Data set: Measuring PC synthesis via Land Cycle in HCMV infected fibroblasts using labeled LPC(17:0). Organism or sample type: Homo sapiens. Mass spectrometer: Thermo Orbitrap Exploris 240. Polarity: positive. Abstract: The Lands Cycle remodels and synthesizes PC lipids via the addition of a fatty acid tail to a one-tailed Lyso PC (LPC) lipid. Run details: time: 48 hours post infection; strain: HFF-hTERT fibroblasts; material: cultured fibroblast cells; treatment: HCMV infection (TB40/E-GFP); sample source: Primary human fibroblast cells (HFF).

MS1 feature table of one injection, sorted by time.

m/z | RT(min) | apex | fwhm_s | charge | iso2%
436.2693 | 7.18 | 6.8e5 | 35 | 1 | -
794.5926 | 7.18 | 6.6e5 | 4 | 1 | -
842.6255 | 7.18 | 4.7e5 | 7 | - | -
892.5998 | 7.18 | 3.3e5 | 6 | - | -
631.5661 | 7.19 | 6.5e5 | 6 | 1 | -
710.5113 | 7.19 | 6.3e5 | 4 | - | -
914.5812 | 7.19 | 4.8e5 | 6 | - | -
925.5782 | 7.19 | 4.0e5 | 6 | - | -
478.3162 | 7.20 | 5.2e5 | 34 | - | -
478.3889 | 7.20 | 4.2e5 | 16 | - | -
520.3631 | 7.20 | 3.4e5 | 13 | - | -
394.3468 | 7.20 | 2.9e5 | 7 | - | -
854.5677 | 7.21 | 6.1e5 | 6 | - | -
761.2197 | 7.21 | 4.1e5 | 11 | - | -
698.2546 | 7.21 | 4.0e5 | 12 | - | -
730.5729 | 7.21 | 3.7e5 | 6 | - | -
859.5281 | 7.21 | 3.6e5 | 3 | - | -
849.5430 | 7.21 | 3.6e5 | 6 | - | -
235.1693 | 7.21 | 3.4e5 | 6 | - | -
726.5050 | 7.22 | 5.2e5 | 4 | 1 | -
624.2360 | 7.22 | 3.2e5 | 14 | - | -
741.5872 | 7.22 | 2.9e5 | 4 | - | -
591.4593 | 7.22 | 2.8e5 | 6 | - | -
798.5275 | 7.22 | 2.2e5 | 4 | - | -
686.2012 | 7.23 | 6.0e5 | 70 | - | -
1357.8325 | 7.23 | 5.7e5 | 5 | 1 | 44
771.5125 | 7.23 | 5.3e5 | 4 | - | -
1335.8512 | 7.23 | 4.2e5 | 6 | 1 | -
1578.0737 | 7.23 | 3.4e5 | 8 | - | -
502.4103 | 7.23 | 2.3e5 | 5 | - | -
810.5005 | 7.24 | 4.6e5 | 6 | - | -
568.3632 | 7.24 | 2.9e5 | 8 | - | -
1240.8326 | 7.24 | 2.3e5 | 4 | - | -
962.6767 | 7.25 | 6.0e5 | 4 | - | -
891.6797 | 7.25 | 4.0e5 | 12 | - | -
398.3627 | 7.25 | 2.1e5 | 9 | - | -
967.6322 | 7.26 | 6.4e5 | 4 | 1 | -
1556.0887 | 7.26 | 3.8e5 | 3 | 1 | 57
867.6580 | 7.26 | 2.7e5 | 5 | - | -
850.4895 | 7.26 | 2.1e5 | 4 | - | -
698.5121 | 7.27 | 5.5e5 | 5 | 1 | -
1579.0800 | 7.27 | 4.0e5 | 6 | - | -
519.1387 | 7.27 | 3.6e5 | 4 | - | -
540.5348 | 7.27 | 3.5e5 | 7 | 1 | -
1289.8425 | 7.27 | 3.0e5 | 6 | 1 | -
1580.1028 | 7.27 | 2.9e5 | 7 | - | -
804.6125 | 7.27 | 2.5e5 | 7 | - | -
1582.1114 | 7.27 | 2.5e5 | 4 | - | -
1287.8229 | 7.27 | 2.4e5 | 3 | - | -
399.1778 | 7.28 | 4.8e5 | 17 | - | -
898.5526 | 7.28 | 2.1e5 | 8 | - | -
696.4937 | 7.29 | 5.6e5 | 6 | - | -
1080.7416 | 7.29 | 2.3e5 | 2 | - | -
794.5953 | 7.29 | 2.3e5 | 6 | - | -
728.6037 | 7.30 | 5.3e5 | 4 | 1 | -
892.6835 | 7.30 | 3.2e5 | 11 | - | -
828.5079 | 7.30 | 2.9e5 | 11 | - | -
1581.1094 | 7.30 | 2.5e5 | 4 | - | -
423.2141 | 7.30 | 1.4e5 | 4 | - | -
750.5832 | 7.31 | 5.5e5 | 8 | - | -
1604.1011 | 7.31 | 2.4e5 | 7 | - | -
777.5470 | 7.31 | 1.8e5 | 5 | - | -
736.5292 | 7.33 | 6.1e5 | 9 | 1 | -
874.5544 | 7.33 | 3.0e5 | 8 | - | -
591.4591 | 7.33 | 1.6e5 | 6 | - | -
752.5198 | 7.34 | 5.1e5 | 6 | 1 | -
413.2661 | 7.34 | 4.3e5 | 7 | - | -
738.5401 | 7.34 | 3.4e5 | 7 | 1 | -
816.6072 | 7.34 | 2.9e5 | 5 | - | -
656.5820 | 7.34 | 2.1e5 | 4 | - | -
526.3161 | 7.34 | 1.8e5 | 4 | - | -
858.5997 | 7.35 | 6.0e5 | 6 | - | -
1106.7568 | 7.35 | 6.0e5 | 5 | 1 | -
1251.8307 | 7.35 | 5.5e5 | 4 | 1 | -
752.5800 | 7.35 | 3.2e5 | 4 | - | -
1625.0783 | 7.35 | 2.7e5 | 11 | - | -
359.2048 | 7.35 | 2.7e5 | 11 | - | -
489.2247 | 7.35 | 2.4e5 | 7 | - | -
856.5058 | 7.35 | 2.0e5 | 4 | - | -
862.5560 | 7.36 | 5.7e5 | 7 | - | -
612.1821 | 7.36 | 3.6e5 | 17 | - | -
841.5290 | 7.36 | 2.1e5 | 5 | - | -
1345.8344 | 7.36 | 2.1e5 | 4 | 1 | -
789.5499 | 7.36 | 1.9e5 | 4 | - | -
792.4923 | 7.37 | 6.4e5 | 5 | 1 | -
585.4834 | 7.37 | 6.1e5 | 5 | - | -
818.5679 | 7.37 | 2.9e5 | 11 | - | -
572.4883 | 7.37 | 2.8e5 | 4 | - | -
341.2686 | 7.37 | 2.8e5 | 4 | - | -
857.5863 | 7.37 | 2.3e5 | 6 | - | -
821.5887 | 7.38 | 6.6e5 | 6 | - | -
579.4023 | 7.38 | 6.5e5 | 6 | - | -
740.5564 | 7.38 | 6.5e5 | 11 | 1 | -
541.4458 | 7.38 | 5.3e5 | 6 | - | -
1128.7370 | 7.38 | 4.9e5 | 6 | 1 | -
640.5507 | 7.38 | 3.0e5 | 6 | - | -
687.2013 | 7.38 | 2.8e5 | 14 | - | -
1538.0789 | 7.39 | 4.4e5 | 4 | - | -
828.5752 | 7.39 | 4.0e5 | 6 | - | -
679.5980 | 7.40 | 5.6e5 | 4 | 1 | -
1560.0568 | 7.40 | 3.3e5 | 2 | - | -
859.6042 | 7.40 | 2.8e5 | 7 | - | -
1482.0890 | 7.41 | 6.5e5 | 5 | - | -
760.2209 | 7.41 | 5.2e5 | 6 | - | -
1531.0883 | 7.43 | 5.6e5 | 5 | - | -
841.5787 | 7.43 | 4.6e5 | 13 | - | -
844.5384 | 7.44 | 6.4e5 | 4 | - | -
264.2684 | 7.44 | 5.6e5 | 3 | - | -
836.5430 | 7.53 | 4.9e5 | 8 | - | -
1282.8727 | 7.56 | 6.8e5 | 5 | - | -
704.5789 | 7.57 | 4.8e5 | 6 | - | -
1529.1335 | 7.58 | 5.7e5 | 7 | - | -
1518.0856 | 7.58 | 3.7e5 | 7 | - | -
798.0935 | 7.60 | 5.7e5 | 9 | - | -
857.5875 | 7.60 | 5.1e5 | 6 | - | -
820.5827 | 7.60 | 4.3e5 | 9 | - | -
562.5163 | 7.61 | 5.5e5 | 4 | - | -
811.0512 | 7.61 | 5.0e5 | 6 | - | -
566.5312 | 7.62 | 2.5e5 | 3 | - | -
838.5581 | 7.63 | 3.7e5 | 8 | - | -
821.0852 | 7.63 | 2.4e5 | 4 | - | -
869.6744 | 7.64 | 6.1e5 | 4 | - | -
816.5779 | 7.64 | 5.7e5 | 5 | - | -
756.5878 | 7.64 | 4.2e5 | 6 | - | -
572.4887 | 7.64 | 3.0e5 | 4 | - | -
1550.1143 | 7.64 | 2.4e5 | 4 | - | -
812.5159 | 7.65 | 5.2e5 | 6 | - | -
818.5708 | 7.65 | 4.8e5 | 3 | - | -
848.6165 | 7.65 | 4.3e5 | 6 | - | -
870.5522 | 7.65 | 3.7e5 | 4 | - | -
893.5609 | 7.65 | 3.5e5 | 7 | - | -
738.6237 | 7.65 | 3.4e5 | 6 | - | -
531.4446 | 7.65 | 3.2e5 | 27 | - | -
814.5589 | 7.65 | 3.2e5 | 14 | - | -
806.5082 | 7.65 | 3.1e5 | 4 | - | -
698.5111 | 7.65 | 2.3e5 | 4 | - | -
867.5466 | 7.65 | 2.1e5 | 3 | - | -
1581.0764 | 7.66 | 4.1e5 | 5 | - | -
970.7177 | 7.66 | 4.0e5 | 4 | - | -
562.4099 | 7.66 | 3.1e5 | 7 | - | -
1183.8331 | 7.66 | 2.8e5 | 4 | - | -
992.7006 | 7.67 | 3.3e5 | 3 | - | -
502.4107 | 7.67 | 2.4e5 | 6 | - | -
552.5345 | 7.68 | 6.2e5 | 3 | - | -
574.5165 | 7.68 | 1.9e5 | 2 | - | -
758.6050 | 7.69 | 6.7e5 | 10 | - | -
654.6507 | 7.69 | 5.3e5 | 4 | - | -
815.5628 | 7.69 | 2.7e5 | 12 | - | -
704.5229 | 7.70 | 1.3e5 | 4 | - | -
770.5085 | 7.71 | 4.0e5 | 7 | 1 | -
789.5465 | 7.71 | 1.4e5 | 6 | - | -
864.5713 | 7.72 | 4.3e5 | 12 | 1 | -
563.4283 | 7.72 | 3.9e5 | 16 | - | -
840.5737 | 7.72 | 3.5e5 | 10 | - | -
1348.8530 | 7.72 | 2.4e5 | 3 | - | -
834.5249 | 7.72 | 2.3e5 | 9 | - | -
780.6350 | 7.73 | 4.2e5 | 7 | - | -
624.6402 | 7.73 | 3.3e5 | 4 | - | -
1517.0845 | 7.73 | 2.3e5 | 5 | - | -
833.2408 | 7.73 | 2.3e5 | 5 | - | -
381.1673 | 7.73 | 2.0e5 | 13 | - | -
1512.1326 | 7.73 | 1.7e5 | 3 | - | -
846.5990 | 7.73 | 1.7e5 | 5 | - | -
705.5879 | 7.73 | 1.5e5 | 6 | - | -
595.5515 | 7.73 | 1.3e5 | 3 | - | -
1488.1356 | 7.74 | 3.3e5 | 4 | 1 | -
1279.8626 | 7.74 | 1.7e5 | 4 | 1 | -
550.3523 | 7.74 | 1.7e5 | 9 | - | -
1428.0764 | 7.75 | 6.8e5 | 4 | 1 | 42
803.6629 | 7.75 | 4.2e5 | 5 | - | -
1426.0618 | 7.75 | 3.1e5 | 3 | - | -
1450.0604 | 7.75 | 2.9e5 | 2 | 1 | 78
1373.8615 | 7.75 | 2.1e5 | 4 | - | -
1496.1021 | 7.75 | 2.1e5 | 4 | 1 | -
1125.7985 | 7.75 | 1.9e5 | 3 | - | -
779.6322 | 7.76 | 6.6e5 | 7 | - | -
561.5238 | 7.76 | 5.6e5 | 5 | 1 | -
740.4968 | 7.76 | 2.6e5 | 6 | 1 | -
423.2140 | 7.76 | 1.8e5 | 12 | - | -
1473.1105 | 7.76 | 1.8e5 | 5 | - | -
460.3056 | 7.76 | 1.8e5 | 14 | - | -
1518.0896 | 7.76 | 1.8e5 | 6 | - | -
625.2367 | 7.76 | 1.6e5 | 12 | - | -
427.1724 | 7.76 | 1.5e5 | 10 | - | -
489.4153 | 7.76 | 1.0e5 | 4 | - | -
781.6180 | 7.78 | 5.8e5 | 6 | - | -
1200.7756 | 7.78 | 4.3e5 | 2 | 1 | -
641.5463 | 7.78 | 3.8e5 | 6 | - | -
958.7186 | 7.78 | 2.8e5 | 5 | - | -
756.6349 | 7.78 | 2.8e5 | 6 | - | -
1172.7424 | 7.78 | 2.7e5 | 4 | 1 | -
1235.9085 | 7.78 | 2.5e5 | 3 | 1 | -
696.6133 | 7.78 | 2.3e5 | 3 | - | -
762.5288 | 7.78 | 2.2e5 | 4 | - | -
1494.0883 | 7.78 | 2.1e5 | 7 | - | -
483.2717 | 7.78 | 1.9e5 | 15 | - | -
980.7002 | 7.78 | 1.6e5 | 2 | - | -
762.2198 | 7.78 | 1.4e5 | 6 | - | -
778.6155 | 7.79 | 3.9e5 | 7 | - | -
818.5910 | 7.79 | 3.7e5 | 8 | - | -
635.4645 | 7.79 | 2.7e5 | 5 | - | -
814.4953 | 7.79 | 2.3e5 | 4 | - | -
1116.7782 | 7.79 | 2.0e5 | 5 | - | -
1181.7711 | 7.79 | 1.7e5 | 6 | - | -
587.5510 | 7.79 | 1.6e5 | 7 | - | -
597.5085 | 7.80 | 2.2e5 | 4 | - | -
802.5753 | 7.80 | 1.8e5 | 4 | - | -
636.5559 | 7.80 | 1.8e5 | 4 | - | -
1478.0920 | 7.80 | 1.7e5 | 4 | - | -
484.3837 | 7.80 | 1.0e5 | 4 | - | -
338.3418 | 7.81 | 5.5e5 | 862 | - | -
1454.0923 | 7.81 | 2.6e5 | 7 | 1 | -
718.5391 | 7.81 | 2.6e5 | 4 | - | -
572.4884 | 7.81 | 2.3e5 | 9 | - | -
781.5543 | 7.81 | 2.3e5 | 8 | - | -
636.5922 | 7.81 | 2.2e5 | 6 | - | -
564.4319 | 7.81 | 1.7e5 | 6 | - | -
442.2281 | 7.81 | 1.5e5 | 9 | - | -
526.3162 | 7.81 | 1.5e5 | 12 | - | -
419.2620 | 7.81 | 1.4e5 | 10 | - | -
542.4255 | 7.81 | 1.4e5 | 7 | - | -
479.3196 | 7.81 | 1.2e5 | 4 | - | -
688.1992 | 7.81 | 1.2e5 | 6 | - | -
642.5481 | 7.81 | 1.2e5 | 5 | - | -
420.3189 | 7.81 | 1.1e5 | 6 | - | -
822.6573 | 7.82 | 3.6e5 | 6 | - | -
816.6283 | 7.82 | 2.3e5 | 6 | - | -
742.5365 | 7.82 | 2.2e5 | 6 | - | -
700.2538 | 7.82 | 2.1e5 | 17 | - | -
550.2172 | 7.82 | 1.5e5 | 3 | - | -
494.4109 | 7.82 | 1.4e5 | 6 | - | -
568.5659 | 7.83 | 2.1e5 | 4 | - | -
377.2151 | 7.83 | 1.9e5 | 9 | - | -
1194.8176 | 7.84 | 5.2e5 | 4 | 1 | -
1527.0982 | 7.84 | 2.0e5 | 4 | - | -
834.2397 | 7.84 | 1.8e5 | 7 | - | -
772.5235 | 7.85 | 5.6e5 | 4 | 1 | -
820.5222 | 7.85 | 4.6e5 | 3 | - | -
788.6632 | 7.85 | 3.5e5 | 4 | - | -
450.3577 | 7.85 | 2.5e5 | 16 | - | -
817.5529 | 7.85 | 1.9e5 | 3 | - | -
341.2688 | 7.85 | 1.2e5 | 5 | - | -
626.2338 | 7.85 | 1.2e5 | 4 | - | -
399.1779 | 7.86 | 5.4e5 | 17 | 1 | -
782.6504 | 7.86 | 4.6e5 | 7 | - | -
804.6316 | 7.86 | 4.4e5 | 6 | - | -
844.6051 | 7.86 | 4.2e5 | 13 | 1 | -
520.3630 | 7.86 | 4.0e5 | 22 | - | -
489.2246 | 7.86 | 2.5e5 | 15 | - | -
369.3516 | 7.86 | 2.0e5 | 7 | - | -
852.5711 | 7.86 | 1.8e5 | 6 | - | -
837.5471 | 7.86 | 1.7e5 | 6 | - | -
805.5799 | 7.86 | 1.4e5 | 5 | - | -
414.2697 | 7.86 | 1.1e5 | 4 | - | -
554.5504 | 7.87 | 3.2e5 | 2 | - | -
823.6657 | 7.87 | 3.0e5 | 7 | 1 | -
664.6097 | 7.87 | 2.5e5 | 5 | - | -
535.3966 | 7.87 | 2.1e5 | 9 | - | -
1504.1090 | 7.87 | 2.1e5 | 7 | 1 | -
818.6038 | 7.88 | 5.0e5 | 7 | - | -
902.5856 | 7.88 | 2.5e5 | 10 | - | -
1182.7824 | 7.88 | 2.3e5 | 3 | - | -
359.2046 | 7.88 | 2.0e5 | 5 | - | -
866.5875 | 7.88 | 1.9e5 | 12 | - | -
755.5701 | 7.89 | 4.6e5 | 8 | - | -
600.5197 | 7.89 | 4.6e5 | 8 | - | -
850.6320 | 7.89 | 4.2e5 | 11 | - | -
733.5937 | 7.89 | 3.7e5 | 15 | - | -
1159.9299 | 7.89 | 3.1e5 | 2 | 1 | -
1544.1070 | 7.89 | 3.0e5 | 6 | - | -
1155.9764 | 7.89 | 1.8e5 | 4 | - | -
1480.1111 | 7.89 | 1.8e5 | 5 | - | -
569.4773 | 7.90 | 6.0e5 | 6 | 1 | -
1474.1236 | 7.90 | 2.6e5 | 3 | - | -
1111.7913 | 7.90 | 1.5e5 | 4 | - | -
419.2430 | 7.90 | 1.0e5 | 10 | - | -
1520.1033 | 7.91 | 4.6e5 | 4 | 1 | -
814.5333 | 7.91 | 4.0e5 | 4 | - | -
1528.1186 | 7.91 | 1.9e5 | 6 | - | -
589.5135 | 7.92 | 4.4e5 | 5 | - | -
703.5746 | 7.92 | 3.9e5 | 13 | - | -
1174.3551 | 7.92 | 3.0e5 | 4 | - | -
1356.9090 | 7.93 | 6.5e5 | 4 | 1 | -
784.6208 | 7.93 | 6.4e5 | 4 | - | -
822.6343 | 7.93 | 6.4e5 | 16 | - | -
1136.8013 | 7.93 | 5.4e5 | 5 | - | -
1541.1729 | 7.93 | 4.9e5 | 3 | - | -
871.6906 | 7.93 | 4.8e5 | 7 | - | -
801.0668 | 7.93 | 4.3e5 | 7 | - | -
1543.1495 | 7.93 | 4.3e5 | 4 | - | -
1537.1078 | 7.93 | 4.2e5 | 4 | - | -
802.5714 | 7.93 | 4.1e5 | 9 | - | -
888.6478 | 7.93 | 4.1e5 | 11 | - | -
759.6086 | 7.93 | 4.1e5 | 9 | - | -
790.0758 | 7.93 | 3.8e5 | 7 | - | -
1551.1361 | 7.93 | 2.7e5 | 4 | - | -
1546.1173 | 7.93 | 2.6e5 | 8 | - | -
1122.7880 | 7.94 | 5.4e5 | 4 | 1 | -
1580.1619 | 7.94 | 5.2e5 | 3 | 1 | 82
1144.7703 | 7.94 | 4.6e5 | 3 | - | -
588.5318 | 7.94 | 4.1e5 | 5 | - | -
791.5358 | 7.94 | 3.6e5 | 7 | - | -
1387.8748 | 7.95 | 5.3e5 | 6 | 1 | -
1183.8798 | 7.95 | 4.2e5 | 4 | - | -
784.5244 | 7.95 | 4.2e5 | 5 | - | -
1365.8957 | 7.95 | 3.3e5 | 5 | - | -
609.5931 | 7.95 | 3.1e5 | 4 | - | -
1563.1357 | 7.95 | 2.7e5 | 6 | - | -
1565.1362 | 7.95 | 2.6e5 | 6 | - | -
1174.8580 | 7.95 | 1.9e5 | 4 | - | -
1293.8777 | 7.96 | 4.1e5 | 2 | - | -
851.6353 | 7.96 | 2.4e5 | 10 | - | -
830.6468 | 7.97 | 5.6e5 | 5 | - | -
785.6233 | 7.97 | 2.9e5 | 6 | - | -
738.5401 | 7.97 | 2.7e5 | 10 | - | -
536.1652 | 7.97 | 2.2e5 | 32 | - | -
523.4718 | 7.98 | 4.2e5 | 4 | - | -
642.6022 | 7.98 | 4.0e5 | 5 | - | -
841.5799 | 7.98 | 2.1e5 | 8 | - | -
558.5089 | 7.99 | 4.5e5 | 4 | - | -
1148.8021 | 7.99 | 3.2e5 | 4 | - | -
559.5122 | 7.99 | 2.9e5 | 3 | - | -
563.4643 | 7.99 | 2.8e5 | 5 | - | -
836.5427 | 7.99 | 2.1e5 | 24 | - | -
841.6405 | 8.00 | 3.3e5 | 8 | - | -
866.5887 | 8.00 | 1.3e5 | 11 | - | -
760.6194 | 8.01 | 6.5e5 | 12 | 1 | -
895.5765 | 8.01 | 5.5e5 | 11 | 1 | 36
872.5684 | 8.01 | 4.0e5 | 11 | - | -
763.7284 | 8.01 | 3.5e5 | 4 | - | -
831.6954 | 8.01 | 3.2e5 | 12 | 1 | -
946.5731 | 8.01 | 3.2e5 | 6 | - | -
822.1245 | 8.01 | 2.4e5 | 7 | - | -
809.6493 | 8.01 | 2.0e5 | 7 | - | -
1170.7848 | 8.01 | 1.9e5 | 3 | - | -
707.5418 | 8.01 | 1.5e5 | 3 | - | -
873.7044 | 8.01 | 1.5e5 | 7 | - | -
823.6041 | 8.02 | 3.7e5 | 14 | 2 | -
813.5459 | 8.02 | 3.2e5 | 13 | - | -
793.6336 | 8.02 | 2.9e5 | 4 | - | -
419.3157 | 8.02 | 2.7e5 | 155 | - | -
940.5560 | 8.02 | 2.4e5 | 5 | - | -
813.1153 | 8.02 | 2.3e5 | 6 | - | -
834.5240 | 8.02 | 1.7e5 | 34 | - | -
569.3665 | 8.02 | 1.4e5 | 11 | - | -
868.5563 | 8.03 | 4.5e5 | 9 | 1 | 30
565.5669 | 8.03 | 9.9e4 | 4 | - | -
828.5487 | 8.04 | 1.9e5 | 4 | - | -
485.2725 | 8.04 | 1.8e5 | 6 | - | -
542.4260 | 8.04 | 1.2e5 | 13 | - | -
613.5152 | 8.04 | 1.1e5 | 6 | - | -
630.4788 | 8.04 | 1.1e5 | 10 | - | -
812.5431 | 8.05 | 6.6e5 | 16 | - | -
816.1233 | 8.05 | 1.9e5 | 2 | - | -
762.6286 | 8.05 | 1.3e5 | 7 | - | -
828.6922 | 8.05 | 1.3e5 | 4 | - | -
592.5660 | 8.05 | 1.0e5 | 2 | - | -
818.6461 | 8.06 | 5.3e5 | 5 | 1 | -
796.6664 | 8.06 | 3.5e5 | 5 | - | -
442.2954 | 8.06 | 1.2e5 | 16 | - | -
894.5723 | 8.06 | 1.1e5 | 12 | - | -
278.2455 | 8.06 | 8.8e4 | 4 | - | -
850.5560 | 8.06 | 8.7e4 | 11 | - | -
420.3191 | 8.06 | 6.8e4 | 4 | - | -
639.4956 | 8.07 | 1.8e5 | 4 | - | -
574.5558 | 8.07 | 1.6e5 | 3 | - | -
972.5891 | 8.07 | 9.9e4 | 6 | - | -
832.5827 | 8.07 | 8.7e4 | 7 | - | -
634.5407 | 8.08 | 3.1e5 | 6 | 1 | -
617.5137 | 8.08 | 1.4e5 | 6 | - | -
490.2283 | 8.08 | 1.1e5 | 9 | - | -
339.2893 | 8.08 | 1.0e5 | 4 | - | -
949.7372 | 8.08 | 8.4e4 | 3 | - | -
568.5662 | 8.09 | 6.4e5 | 4 | 1 | -
589.4804 | 8.09 | 5.5e5 | 6 | 1 | -
904.6011 | 8.09 | 3.7e5 | 11 | 1 | -
766.6559 | 8.09 | 3.6e5 | 4 | 1 | -
816.5486 | 8.09 | 3.4e5 | 8 | 1 | -
742.5739 | 8.09 | 3.3e5 | 9 | 1 | -
718.6346 | 8.09 | 2.6e5 | 6 | 1 | -
726.5408 | 8.09 | 2.0e5 | 9 | 1 | -
797.6702 | 8.09 | 1.7e5 | 4 | - | -
572.4885 | 8.09 | 1.6e5 | 9 | - | -
921.5912 | 8.09 | 1.5e5 | 7 | - | -
393.2908 | 8.09 | 1.3e5 | 8 | - | -
712.6248 | 8.09 | 1.2e5 | 4 | - | -
550.5556 | 8.09 | 9.2e4 | 4 | - | -
626.5718 | 8.09 | 9.0e4 | 4 | - | -
998.7476 | 8.09 | 7.7e4 | 4 | - | -
792.5245 | 8.09 | 6.5e4 | 4 | - | -
798.5387 | 8.11 | 5.5e5 | 10 | 1 | -
704.5581 | 8.11 | 4.8e5 | 6 | 1 | -
838.6851 | 8.11 | 3.9e5 | 9 | - | -
590.5484 | 8.11 | 1.4e5 | 3 | - | -
654.6033 | 8.11 | 1.3e5 | 5 | - | -
859.6672 | 8.11 | 1.2e5 | 8 | - | -
886.6293 | 8.11 | 8.7e4 | 7 | - | -
892.6044 | 8.11 | 7.6e4 | 8 | - | -
549.4876 | 8.13 | 3.7e5 | 7 | 1 | -
700.6357 | 8.13 | 1.3e5 | 9 | - | -
